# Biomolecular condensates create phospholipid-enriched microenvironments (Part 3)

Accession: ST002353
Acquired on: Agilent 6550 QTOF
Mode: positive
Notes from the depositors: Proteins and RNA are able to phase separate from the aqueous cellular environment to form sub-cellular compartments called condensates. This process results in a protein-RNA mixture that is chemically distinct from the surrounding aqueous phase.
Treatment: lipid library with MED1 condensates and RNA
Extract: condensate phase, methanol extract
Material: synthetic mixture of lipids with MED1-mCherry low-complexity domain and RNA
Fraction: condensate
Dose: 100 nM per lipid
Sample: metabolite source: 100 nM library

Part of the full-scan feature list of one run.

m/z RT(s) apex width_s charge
577.519 146 3.2e5 12 1
603.535 146 3.1e5 12 1
220.205 146 7.4e4 8 1
234.221 146 6.0e4 10 1
563.503 146 4.8e4 12 1
170.117 146 4.8e4 29 -
551.502 146 4.4e4 13 1
168.011 147 1.5e5 13 1
360.362 147 8.1e4 6 1
396.419 147 5.0e4 6 -
340.357 147 8.1e4 6 1
368.388 147 6.3e4 5 -
206.066 147 4.7e4 11 -
312.326 148 9.0e4 6 1
250.143 148 5.3e4 6 -
284.295 150 8.2e4 6 1
97.064 150 7.2e4 16 -
206.102 150 6.2e4 19 1
242.284 150 4.4e4 4 -
262.180 150 1.2e5 6 1
219.138 150 4.5e4 18 -
266.212 152 1.8e5 6 1
219.174 152 1.7e5 5 -
279.207 152 6.3e5 4 1
282.207 153 6.1e4 4 -
254.175 153 5.0e4 19 -
277.192 154 2.8e6 4 1
295.204 154 6.6e4 16 -
292.115 154 5.4e4 29 -
293.100 159 1.8e7 27 1
160.061 159 1.6e5 31 -
307.114 159 1.3e5 25 1
159.078 159 7.7e4 22 -
132.066 159 6.4e4 30 -
187.072 160 1.4e5 21 -
144.066 160 1.4e5 15 -
162.076 160 8.2e4 13 -
321.130 161 1.2e5 22 -
930.191 161 5.5e4 148 -
61.039 164 1.1e5 14 -
